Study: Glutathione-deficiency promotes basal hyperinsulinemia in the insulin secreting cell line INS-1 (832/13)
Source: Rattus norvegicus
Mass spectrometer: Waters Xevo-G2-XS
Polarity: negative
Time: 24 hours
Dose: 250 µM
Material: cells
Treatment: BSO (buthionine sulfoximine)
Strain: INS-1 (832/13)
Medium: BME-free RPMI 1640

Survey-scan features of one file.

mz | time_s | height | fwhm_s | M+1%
255.235 | 20 | 2.2e5 | 8 | -
248.973 | 21 | 9.3e4 | 2 | 2
232.925 | 21 | 7.4e4 | 8 | -
98.948 | 21 | 1.9e5 | 2 | -
239.068 | 22 | 1.4e5 | 1 | 10
232.922 | 22 | 7.2e4 | 3 | -
346.974 | 23 | 1.8e6 | 1 | 5
368.976 | 23 | 1.2e6 | 1 | 4
280.983 | 23 | 3.7e5 | 1 | 4
187.006 | 24 | 1.8e6 | 2 | 6
421.226 | 24 | 1.2e6 | 2 | 14
293.180 | 24 | 6.8e5 | 1 | 11
337.204 | 24 | 1.3e5 | 2 | 14
279.163 | 24 | 1.1e5 | 2 | 12
465.305 | 24 | 3.2e6 | 2 | 46
265.149 | 24 | 2.5e6 | 2 | 14
309.173 | 24 | 4.5e5 | 2 | 11
465.521 | 24 | 2.7e5 | 1 | 20
381.234 | 24 | 1.9e5 | 1 | 15
463.288 | 24 | 1.6e5 | 2 | 23
473.288 | 25 | 5.2e6 | 2 | -
473.501 | 25 | 1.1e6 | 2 | 20
473.783 | 25 | 2.9e5 | 1 | -
457.252 | 25 | 1.8e5 | 2 | 31
353.202 | 25 | 4.0e5 | 1 | 14
239.068 | 25 | 1.1e5 | 2 | 10
474.287 | 25 | 2.7e6 | 2 | 24
474.692 | 25 | 1.3e5 | 2 | -
425.258 | 25 | 1.2e5 | 1 | 17
397.226 | 26 | 3.4e5 | 1 | 14
250.144 | 26 | 4.5e5 | 2 | 5
340.392 | 26 | 1.3e5 | 2 | -
339.203 | 27 | 4.1e6 | 2 | 37
441.252 | 27 | 1.6e5 | 1 | 15
326.518 | 27 | 1.3e5 | 2 | -
226.018 | 27 | 1.2e5 | 2 | -
326.188 | 27 | 2.9e6 | 2 | -
327.184 | 27 | 1.1e6 | 2 | 6
325.364 | 27 | 1.1e6 | 2 | 33
325.601 | 27 | 2.6e5 | 2 | -
417.211 | 27 | 1.0e5 | 1 | 19
673.359 | 27 | 9.7e4 | 1 | 35
325.190 | 27 | 5.5e6 | 2 | -
312.172 | 27 | 2.6e6 | 2 | -
311.345 | 27 | 8.9e5 | 2 | -
313.167 | 27 | 8.5e5 | 2 | 7
312.342 | 27 | 3.9e5 | 2 | 25
311.575 | 27 | 2.3e5 | 1 | -
659.344 | 27 | 1.3e5 | 2 | 32
393.171 | 27 | 8.1e4 | 2 | 16
311.173 | 27 | 5.2e6 | 2 | -
645.329 | 27 | 9.1e4 | 2 | 32
230.012 | 27 | 8.3e4 | 2 | -
485.279 | 27 | 7.6e4 | 2 | 21
298.158 | 28 | 1.5e6 | 2 | -
299.153 | 28 | 3.9e5 | 2 | 7
297.155 | 28 | 3.6e6 | 3 | -
1175.781 | 28 | 1.8e5 | 2 | 72
323.168 | 28 | 1.2e5 | 3 | 15
915.602 | 29 | 2.7e5 | 2 | 52
251.094 | 29 | 2.2e5 | 2 | 14
217.016 | 29 | 9.5e4 | 2 | 9
203.001 | 29 | 3.9e5 | 2 | 6
309.154 | 29 | 8.9e4 | 2 | 15
485.067 | 29 | 2.0e5 | 2 | 20
273.127 | 29 | 1.9e5 | 2 | 23
255.232 | 30 | 2.5e5 | 3 | -
403.066 | 30 | 1.1e5 | 1 | -
333.230 | 30 | 2.0e5 | 1 | 20
655.423 | 30 | 5.7e5 | 1 | 32
365.022 | 30 | 7.4e4 | 2 | 14
329.048 | 31 | 3.3e6 | 2 | 20
388.155 | 31 | 8.9e5 | 2 | 21
343.171 | 31 | 4.3e5 | 2 | 19
309.039 | 31 | 1.7e5 | 1 | 13
653.406 | 31 | 9.0e4 | 1 | 33
329.379 | 31 | 7.9e4 | 1 | -
82.953 | 31 | 2.2e5 | 3 | -
390.241 | 31 | 1.5e5 | 2 | 16
375.248 | 31 | 1.4e6 | 2 | 7
374.440 | 31 | 3.3e5 | 2 | -
223.029 | 31 | 2.3e5 | 2 | -
158.060 | 31 | 1.8e5 | 2 | 8
420.248 | 31 | 1.6e5 | 2 | -
374.246 | 32 | 2.6e6 | 2 | -
247.042 | 32 | 1.4e5 | 3 | -
281.247 | 33 | 2.3e5 | 2 | 15
284.267 | 33 | 2.0e6 | 2 | 12
256.237 | 33 | 1.7e6 | 3 | 8
301.217 | 33 | 3.3e5 | 1 | 14
341.179 | 33 | 1.6e5 | 3 | 15
417.269 | 33 | 1.5e5 | 4 | 29
283.266 | 33 | 4.9e6 | 3 | -
255.235 | 33 | 4.3e6 | 3 | -
297.243 | 33 | 6.0e5 | 1 | 13
389.236 | 33 | 2.0e5 | 2 | -
417.264 | 33 | 2.0e5 | 4 | 22
227.201 | 33 | 1.6e5 | 2 | 13
132.995 | 33 | 1.3e5 | 2 | -
195.138 | 34 | 5.6e5 | 1 | 10
239.128 | 34 | 4.5e5 | 1 | -
327.165 | 34 | 1.3e5 | 2 | 16
511.355 | 34 | 7.4e4 | 2 | 27
199.006 | 34 | 2.4e5 | 2 | 7
299.259 | 35 | 5.7e5 | 1 | 14
207.011 | 35 | 4.0e5 | 2 | 9
446.329 | 35 | 3.2e5 | 1 | 19
444.315 | 35 | 2.4e5 | 1 | 20
121.029 | 35 | 2.2e5 | 1 | 6
185.026 | 35 | 1.0e5 | 2 | 8
472.345 | 35 | 9.4e4 | 1 | -
474.358 | 35 | 8.4e4 | 1 | 23
171.137 | 35 | 2.2e5 | 2 | 8
418.298 | 35 | 1.9e5 | 1 | 25
416.282 | 35 | 9.3e4 | 1 | -
390.266 | 36 | 5.9e5 | 1 | 17
388.251 | 36 | 3.7e5 | 1 | 18
362.237 | 36 | 1.8e5 | 1 | 17
365.343 | 36 | 1.1e5 | 2 | 23
865.507 | 36 | 3.7e6 | 2 | 54
841.505 | 36 | 2.8e6 | 2 | 49
843.520 | 36 | 2.4e6 | 2 | 45
867.519 | 36 | 2.1e6 | 1 | 34
845.534 | 36 | 1.2e6 | 2 | 29
865.803 | 36 | 1.4e5 | 1 | -
309.280 | 36 | 1.2e5 | 2 | 16
817.795 | 36 | 1.2e5 | 2 | -
355.264 | 36 | 1.1e5 | 1 | 22
331.263 | 36 | 1.0e5 | 2 | 17
841.800 | 36 | 1.0e5 | 1 | -
820.179 | 36 | 1.0e5 | 2 | -
839.490 | 36 | 9.3e4 | 2 | 42
821.189 | 36 | 8.5e4 | 1 | -
819.521 | 37 | 7.6e6 | 2 | 63
795.518 | 37 | 3.1e6 | 2 | 41
817.504 | 37 | 3.0e6 | 2 | 46
793.504 | 37 | 1.8e6 | 2 | 36
303.232 | 37 | 1.7e6 | 2 | 13
791.490 | 37 | 1.3e6 | 2 | 40
797.533 | 37 | 1.1e6 | 2 | 32
819.810 | 37 | 5.3e5 | 2 | 16
815.489 | 37 | 3.0e5 | 2 | 40
305.246 | 37 | 2.4e5 | 2 | 13
805.504 | 37 | 1.9e5 | 2 | 37
329.248 | 37 | 1.8e5 | 2 | 17
789.470 | 37 | 1.4e5 | 2 | 38
795.805 | 37 | 1.2e5 | 2 | -
807.516 | 37 | 8.6e4 | 2 | 31
311.293 | 37 | 7.7e4 | 2 | 15
357.148 | 37 | 7.2e4 | 1 | 21
283.266 | 37 | 8.1e6 | 2 | 27
279.231 | 37 | 3.3e6 | 2 | 15
327.232 | 37 | 8.7e5 | 2 | 16
277.216 | 37 | 3.1e5 | 2 | 16
269.246 | 37 | 2.2e5 | 3 | 14
284.439 | 37 | 1.3e5 | 2 | -
395.241 | 37 | 1.2e5 | 2 | 19
267.231 | 37 | 8.8e4 | 2 | 13
255.235 | 37 | 8.5e6 | 3 | 26
281.247 | 37 | 4.9e6 | 2 | 17
253.217 | 37 | 6.3e5 | 4 | -
256.391 | 37 | 1.8e5 | 4 | -
561.485 | 38 | 1.5e5 | 3 | 30
533.455 | 40 | 2.3e5 | 2 | 26
255.533 | 40 | 1.3e5 | 2 | -
323.219 | 40 | 7.5e4 | 4 | 17
241.216 | 40 | 2.0e5 | 4 | 10
227.201 | 41 | 2.1e6 | 3 | 12
247.039 | 41 | 1.3e5 | 1 | -
769.503 | 41 | 1.5e6 | 3 | 33
767.488 | 41 | 5.8e5 | 4 | 38
213.187 | 41 | 1.2e5 | 2 | 13
765.473 | 41 | 1.1e5 | 4 | 39
805.521 | 41 | 8.7e4 | 1 | -
745.505 | 42 | 3.6e6 | 2 | -
771.521 | 42 | 2.6e6 | 2 | 42
773.537 | 42 | 2.6e6 | 2 | 33
743.490 | 42 | 1.6e6 | 2 | 31
776.504 | 42 | 1.3e6 | 2 | 31
741.472 | 42 | 3.1e5 | 2 | 35
759.520 | 42 | 2.1e5 | 2 | 37
745.781 | 42 | 1.6e5 | 2 | 15
804.534 | 42 | 1.2e5 | 2 | -
661.522 | 42 | 1.2e5 | 2 | 42
757.502 | 42 | 1.1e5 | 2 | 39
771.801 | 42 | 1.0e5 | 2 | 8
773.818 | 42 | 8.6e4 | 2 | 7
715.459 | 42 | 8.4e4 | 2 | 36
199.171 | 42 | 1.0e6 | 1 | 9
717.472 | 42 | 5.5e5 | 2 | 32
297.243 | 42 | 4.6e5 | 3 | 15
731.487 | 42 | 1.1e5 | 2 | 34
185.154 | 42 | 1.1e5 | 1 | 10
277.179 | 42 | 9.8e4 | 2 | -
250.112 | 43 | 1.0e6 | 1 | 9
171.137 | 43 | 5.6e5 | 1 | 8
269.212 | 43 | 2.1e5 | 1 | -
571.280 | 43 | 1.9e5 | 2 | 21
747.518 | 43 | 3.5e6 | 2 | -
557.301 | 43 | 2.1e6 | 1 | 20
157.122 | 43 | 8.6e5 | 1 | 7
719.485 | 43 | 4.7e5 | 3 | -
299.259 | 43 | 4.1e5 | 2 | 14
523.321 | 43 | 1.8e5 | 2 | 26
583.315 | 43 | 1.5e5 | 2 | 28
747.795 | 43 | 1.4e5 | 1 | -
295.227 | 43 | 9.7e4 | 2 | 17
143.382 | 43 | 7.5e4 | 1 | -
143.107 | 43 | 6.2e6 | 2 | 7
293.176 | 43 | 1.4e6 | 1 | 14
353.049 | 43 | 8.4e5 | 1 | 16
475.321 | 43 | 7.6e5 | 1 | 20
236.104 | 43 | 7.3e5 | 1 | 11
248.079 | 43 | 6.4e5 | 2 | 22
221.153 | 43 | 4.9e5 | 1 | -
501.336 | 43 | 3.8e5 | 1 | 23
529.269 | 43 | 2.8e5 | 2 | 22
271.225 | 43 | 2.0e5 | 1 | -
309.205 | 43 | 1.6e5 | 2 | 19
222.079 | 43 | 1.5e5 | 1 | -
305.188 | 43 | 1.4e5 | 1 | 14
220.146 | 43 | 1.1e5 | 1 | -
515.253 | 43 | 8.3e4 | 1 | -
504.354 | 43 | 7.4e4 | 1 | -
924.670 | 44 | 5.4e5 | 1 | 48
950.683 | 44 | 4.9e5 | 1 | 49
952.699 | 44 | 3.1e5 | 1 | 41
948.670 | 44 | 2.0e5 | 1 | 50
241.073 | 44 | 1.2e5 | 1 | -
976.702 | 44 | 1.2e5 | 1 | 48
315.254 | 44 | 9.3e4 | 2 | 19
974.689 | 44 | 9.2e4 | 1 | 58
922.655 | 44 | 7.4e4 | 1 | 52
852.576 | 44 | 5.9e5 | 3 | 40
900.672 | 44 | 2.4e5 | 1 | 48
874.657 | 44 | 2.2e5 | 1 | 46
902.685 | 44 | 1.9e5 | 1 | 43
928.703 | 44 | 1.7e5 | 1 | 47
878.591 | 44 | 1.3e5 | 3 | 48
876.577 | 44 | 1.0e5 | 3 | 50
764.523 | 44 | 3.9e6 | 2 | 33
762.510 | 44 | 3.4e6 | 2 | 35
790.546 | 44 | 3.3e6 | 2 | 33
766.540 | 44 | 3.2e6 | 2 | 33
748.526 | 44 | 3.2e6 | 2 | 35
788.527 | 44 | 2.9e6 | 2 | 38
722.514 | 44 | 2.0e6 | 2 | 34
746.513 | 44 | 2.0e6 | 2 | -
772.530 | 44 | 1.3e6 | 2 | -
792.556 | 44 | 1.3e6 | 3 | 34
738.507 | 44 | 1.2e6 | 2 | 34
774.538 | 44 | 9.7e5 | 2 | 35
826.561 | 44 | 7.9e5 | 5 | 39
802.561 | 44 | 6.3e5 | 3 | 38
736.497 | 44 | 6.2e5 | 2 | 37
760.496 | 44 | 5.9e5 | 2 | 42
794.565 | 44 | 4.0e5 | 3 | 34
786.513 | 44 | 3.8e5 | 2 | 39
830.592 | 44 | 3.3e5 | 5 | 41
854.591 | 44 | 3.3e5 | 3 | 39
828.575 | 44 | 3.0e5 | 5 | 31
770.569 | 44 | 2.7e5 | 5 | -
720.494 | 44 | 2.5e5 | 3 | -
850.562 | 44 | 2.3e5 | 4 | 52
800.552 | 44 | 1.8e5 | 3 | 46
721.488 | 44 | 1.7e5 | 3 | -
814.553 | 44 | 1.3e5 | 3 | 45
838.559 | 44 | 1.1e5 | 4 | 44
824.550 | 44 | 1.0e5 | 4 | 50
780.553 | 44 | 9.0e4 | 4 | 45
734.491 | 44 | 8.3e4 | 2 | -
890.594 | 44 | 8.1e4 | 3 | 55
764.806 | 44 | 7.8e4 | 2 | -
776.547 | 45 | 1.2e6 | 3 | 35
716.523 | 45 | 8.8e5 | 3 | 26
840.576 | 45 | 7.6e5 | 4 | 41
816.572 | 45 | 7.5e5 | 3 | 36
818.586 | 45 | 6.9e5 | 3 | 35
742.541 | 45 | 6.6e5 | 4 | 37
804.574 | 45 | 5.9e5 | 4 | 35
866.592 | 45 | 5.2e5 | 3 | 36
744.552 | 45 | 4.7e5 | 5 | -
714.506 | 45 | 3.7e5 | 2 | 35
844.606 | 45 | 3.0e5 | 4 | 39
868.606 | 45 | 3.0e5 | 3 | 37
864.578 | 45 | 2.0e5 | 3 | 46
688.492 | 45 | 1.5e5 | 3 | 35
671.465 | 45 | 1.1e5 | 3 | 56
730.539 | 45 | 1.0e5 | 3 | 36
892.608 | 45 | 1.0e5 | 3 | 49
712.495 | 45 | 1.0e5 | 2 | -
700.498 | 45 | 8.8e4 | 3 | 28
699.497 | 45 | 8.0e4 | 3 | -
880.608 | 45 | 7.7e4 | 3 | 39
697.482 | 45 | 7.3e4 | 3 | -
325.183 | 50 | 1.4e5 | 54 | -
255.232 | 51 | 2.8e5 | 31 | -
157.122 | 53 | 2.1e5 | 3 | 8
283.263 | 56 | 2.2e5 | 20 | -
143.107 | 57 | 2.2e6 | 4 | 8
309.205 | 57 | 1.7e5 | 3 | 14
874.658 | 57 | 1.2e5 | 4 | 44
900.670 | 57 | 1.0e5 | 4 | 45
902.686 | 57 | 1.0e5 | 4 | 41
342.087 | 66 | 1.1e5 | 14 | -
80.916 | 68 | 1.7e5 | 13 | -
78.917 | 68 | 1.2e5 | 13 | -
296.082 | 69 | 1.9e5 | 14 | -
134.046 | 70 | 8.4e5 | 15 | -
122.974 | 82 | 1.4e5 | 54 | -
138.056 | 86 | 1.0e5 | 8 | 7
166.050 | 86 | 5.3e5 | 8 | 7
296.082 | 96 | 1.1e5 | 5 | -
134.046 | 96 | 5.7e5 | 6 | -
255.232 | 97 | 2.1e5 | 26 | -
242.174 | 97 | 9.3e5 | 7 | 11
232.925 | 99 | 7.9e4 | 8 | -
121.029 | 107 | 7.3e4 | 24 | 7
212.074 | 113 | 7.2e5 | 111 | 9
509.286 | 121 | 1.2e5 | 16 | 22
255.235 | 126 | 7.9e4 | 3 | -
242.174 | 129 | 2.1e5 | 4 | 10
866.592 | 133 | 2.4e5 | 3 | 43
792.556 | 133 | 2.3e5 | 7 | 39
868.607 | 133 | 2.0e5 | 3 | 40
794.570 | 133 | 1.8e5 | 4 | 35
852.579 | 133 | 1.7e5 | 3 | 42
854.592 | 133 | 1.4e5 | 3 | 39
748.528 | 133 | 2.0e5 | 3 | 44
864.580 | 133 | 1.1e5 | 2 | 44
746.514 | 134 | 1.4e5 | 3 | 53
840.577 | 134 | 4.2e5 | 3 | 41
826.564 | 134 | 2.5e5 | 3 | 39
767.544 | 134 | 1.8e5 | 5 | -
722.511 | 135 | 2.1e5 | 3 | 43
842.589 | 135 | 1.3e5 | 4 | 37
830.592 | 136 | 2.1e5 | 3 | 38
828.575 | 136 | 9.4e4 | 4 | 32
844.607 | 136 | 2.6e5 | 3 | 39
770.571 | 136 | 2.5e5 | 3 | 34
788.530 | 136 | 2.0e5 | 3 | 39
768.553 | 136 | 1.4e5 | 4 | 32
766.540 | 136 | 5.0e5 | 5 | -
764.524 | 136 | 3.1e5 | 3 | 35
816.577 | 137 | 3.4e5 | 3 | 38
742.542 | 137 | 2.7e5 | 4 | 36
762.511 | 137 | 2.5e5 | 3 | 36
818.591 | 137 | 5.6e5 | 3 | 34
744.556 | 137 | 4.1e5 | 3 | 36
804.575 | 137 | 3.9e5 | 3 | 36
802.561 | 137 | 2.1e5 | 3 | 37
790.554 | 138 | 6.1e5 | 5 | 35
776.546 | 138 | 3.3e5 | 3 | 38
738.509 | 138 | 1.4e5 | 3 | 35
716.527 | 138 | 4.4e5 | 3 | 33
118.041 | 142 | 1.7e5 | 14 | -
94.980 | 144 | 7.7e4 | 85 | -
134.046 | 151 | 1.7e6 | 7 | 5
312.099 | 159 | 3.3e5 | 6 | -
311.096 | 159 | 1.7e5 | 6 | -
314.095 | 159 | 8.0e4 | 6 | -
509.286 | 163 | 8.0e4 | 2 | 21
578.299 | 165 | 1.3e5 | 6 | 25
508.339 | 166 | 2.6e5 | 6 | 21
528.308 | 166 | 1.5e5 | 6 | 22
558.329 | 167 | 3.9e5 | 6 | 20
556.316 | 167 | 3.7e5 | 6 | 21
436.281 | 167 | 7.4e4 | 6 | 19
506.324 | 168 | 3.5e5 | 6 | 21
554.303 | 169 | 1.1e5 | 5 | 23
834.528 | 169 | 9.5e4 | 14 | 44
504.308 | 170 | 1.0e5 | 5 | 22
883.540 | 170 | 7.6e5 | 9 | 43
885.549 | 170 | 6.8e5 | 8 | 34
530.301 | 170 | 5.4e5 | 5 | 18
881.521 | 170 | 9.8e4 | 8 | 45
528.293 | 171 | 1.3e5 | 5 | 20
524.278 | 171 | 1.3e5 | 4 | 24
162.042 | 172 | 1.0e6 | 9 | 5
480.308 | 172 | 5.9e5 | 6 | 18
857.521 | 172 | 3.5e5 | 8 | 39
500.279 | 172 | 2.5e5 | 4 | 20
478.293 | 174 | 1.6e5 | 7 | 20
198.954 | 178 | 1.3e5 | 43 | -
558.328 | 178 | 8.2e4 | 3 | 23
556.315 | 179 | 8.8e4 | 2 | 22
506.324 | 179 | 8.2e4 | 2 | 22
480.308 | 181 | 1.5e5 | 2 | 19
530.301 | 181 | 1.3e5 | 2 | 20
258.922 | 184 | 8.0e4 | 31 | -
139.985 | 185 | 2.4e6 | 9 | -
302.957 | 185 | 1.1e5 | 6 | 7
141.981 | 185 | 2.4e5 | 8 | 3
140.984 | 185 | 9.4e4 | 8 | -
883.539 | 188 | 4.6e5 | 2 | 39
885.549 | 188 | 6.9e5 | 2 | 35
857.521 | 190 | 2.8e5 | 2 | 40
298.070 | 193 | 1.6e5 | 7 | 9
352.131 | 199 | 8.6e4 | 3 | 19
267.073 | 200 | 2.2e5 | 6 | 9
